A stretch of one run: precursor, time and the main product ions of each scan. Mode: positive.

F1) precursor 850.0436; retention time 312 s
strong (>30%): 437.190 808.003
medium (5-30%): 809.001 438.194 415.213 281.136 432.240 438.161 244.138 675.976 655.954 319.942 298.000 261.170 390.178 492.243 416.210 225.931 434.238 414.274
weak (<5%): 479.269 539.170

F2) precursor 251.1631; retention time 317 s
strong (>30%): 251.160
medium (5-30%): 195.097 211.132 157.025

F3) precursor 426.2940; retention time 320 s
strong (>30%): 198.184 426.294
medium (5-30%): 196.005 224.204 194.029 254.158 223.016 268.963 198.010 172.947 314.826 409.135 266.128 200.190 343.153 350.719 199.183 250.071 136.865 201.099 329.153 199.165

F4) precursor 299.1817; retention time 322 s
strong (>30%): 299.181
medium (5-30%): 239.244 265.188 261.218 271.102 97.108 112.112 130.042 279.226 254.175 253.162 239.219
weak (<5%): 251.239 257.243 292.134

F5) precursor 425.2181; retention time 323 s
strong (>30%): 204.140 280.143
medium (5-30%): 172.137 266.136 205.124 423.231 400.135 281.177 295.206 127.051 186.139 366.143 171.094 167.049 230.164 192.102 363.140 246.922 423.143 195.118 339.089 423.330

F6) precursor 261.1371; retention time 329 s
strong (>30%): 261.137
medium (5-30%): 156.086 234.077 170.081 224.891 233.119 136.082 169.072 183.173 110.072
weak (<5%): 92.050 183.096

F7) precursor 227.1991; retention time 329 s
strong (>30%): 191.183 149.104 184.108 183.110 212.108 100.114 181.097 203.126

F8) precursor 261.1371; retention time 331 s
strong (>30%): 155.076 203.062 150.105 178.867 245.157 143.946
medium (5-30%): 217.813

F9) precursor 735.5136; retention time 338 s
strong (>30%): 379.256
medium (5-30%): 380.256 380.236 502.683 490.295 209.076 379.185 310.753 593.226 230.099 274.768 399.113 560.307 449.208 289.088 371.213 205.128 476.183 349.189 675.956 152.030 398.932

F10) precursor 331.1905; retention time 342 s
strong (>30%): 331.187 303.909
medium (5-30%): 324.970 327.047 329.197 311.193 123.017 228.053 314.875

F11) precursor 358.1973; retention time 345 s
strong (>30%): 299.154
medium (5-30%): 300.167 142.165 166.170 339.241 208.947 161.985 292.993 329.196 317.158 325.065 279.122
weak (<5%): 245.910 158.075

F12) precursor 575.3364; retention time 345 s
strong (>30%): 299.156 300.159
medium (5-30%): 325.068 211.143 430.269 258.985 299.078 326.069 118.092 233.132 245.006 239.145 227.093 299.098 491.933 514.255 299.116 299.238 299.304 419.190 234.075 282.270

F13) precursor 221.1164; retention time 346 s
strong (>30%): 221.113
medium (5-30%): 124.108 120.156 175.096
weak (<5%): 99.045 174.994

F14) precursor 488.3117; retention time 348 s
strong (>30%): 488.310 218.156 286.217 243.173
medium (5-30%): 485.197 172.004 214.030 175.069 236.064 244.178 219.142 213.106 133.067 293.207 197.112 261.108 197.154 450.000 219.163 268.212 245.111
weak (<5%): 429.253

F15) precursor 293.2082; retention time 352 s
strong (>30%): 293.208
medium (5-30%): 250.879

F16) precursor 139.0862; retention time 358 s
strong (>30%): 139.090
medium (5-30%): 111.070

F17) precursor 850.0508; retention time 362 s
strong (>30%): 808.000 808.996 345.945
medium (5-30%): 523.967 480.950 391.881 522.598 634.077 636.975 611.416 622.066 705.117 218.971 356.841 627.975 610.053 848.222 450.267 807.909 311.716 317.947 443.278

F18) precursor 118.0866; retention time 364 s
strong (>30%): 118.087
medium (5-30%): 118.120 118.034

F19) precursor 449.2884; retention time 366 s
strong (>30%): 449.285
medium (5-30%): 157.082 181.087 447.290 229.155 329.159 411.319 445.129 277.194 344.202 356.108 407.134 324.227 305.083 348.208 199.092
weak (<5%): 365.086 387.144

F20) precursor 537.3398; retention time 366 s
strong (>30%): 346.732 163.014 243.283 428.263 199.111 164.926 321.091 148.051 340.110 242.291 259.120 215.092 433.093 215.138 491.896 300.911 438.206 124.076 417.365 375.259
medium (5-30%): 340.970

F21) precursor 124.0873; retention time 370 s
strong (>30%): 124.088
medium (5-30%): 89.039

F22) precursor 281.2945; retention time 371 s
strong (>30%): 281.291
medium (5-30%): 263.228 211.940 252.150 111.122 167.157 149.088 81.074 181.152 220.091 138.092
weak (<5%): 239.130

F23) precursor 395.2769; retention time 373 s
strong (>30%): 395.283
medium (5-30%): 268.848 226.834 393.202 393.263 198.134 339.209 380.344
weak (<5%): 393.484

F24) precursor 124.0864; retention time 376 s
strong (>30%): 124.090
medium (5-30%): 123.087 124.060 124.048

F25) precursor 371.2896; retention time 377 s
strong (>30%): 354.265 133.062
medium (5-30%): 355.268 87.056 88.040 256.263 356.270 239.228 354.202 240.223 134.057 285.181
weak (<5%): 134.069 301.122 256.204 241.245 112.114 83.085 148.168 183.031 91.054 325.253

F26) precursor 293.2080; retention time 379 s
strong (>30%): 293.210
medium (5-30%): 98.096 164.086 270.006 221.115
weak (<5%): 233.113

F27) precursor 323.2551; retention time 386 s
strong (>30%): 323.252
medium (5-30%): 246.124 321.232 142.884 307.260

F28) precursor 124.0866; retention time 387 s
strong (>30%): 124.088
medium (5-30%): 123.088 123.056 124.242

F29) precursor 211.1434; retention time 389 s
strong (>30%): 211.141
medium (5-30%): 154.072 86.101 169.068
weak (<5%): 84.960 183.151

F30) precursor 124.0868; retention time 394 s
strong (>30%): 124.086
medium (5-30%): 124.048

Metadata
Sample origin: Staphylococcus epidermidis
Acquired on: maXis
Study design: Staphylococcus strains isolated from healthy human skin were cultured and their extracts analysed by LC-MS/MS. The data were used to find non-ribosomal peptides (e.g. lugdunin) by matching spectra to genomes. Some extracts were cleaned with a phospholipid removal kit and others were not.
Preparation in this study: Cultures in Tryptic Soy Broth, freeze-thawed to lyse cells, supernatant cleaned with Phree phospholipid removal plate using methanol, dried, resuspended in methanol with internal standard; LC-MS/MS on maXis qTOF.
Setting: healthy human skin isolate
Medium: Tryptic Soy Broth
Material: bacterial culture supernatant extract
Extract: methanol
Data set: Staphylococcus healthy skin isolates
Accession: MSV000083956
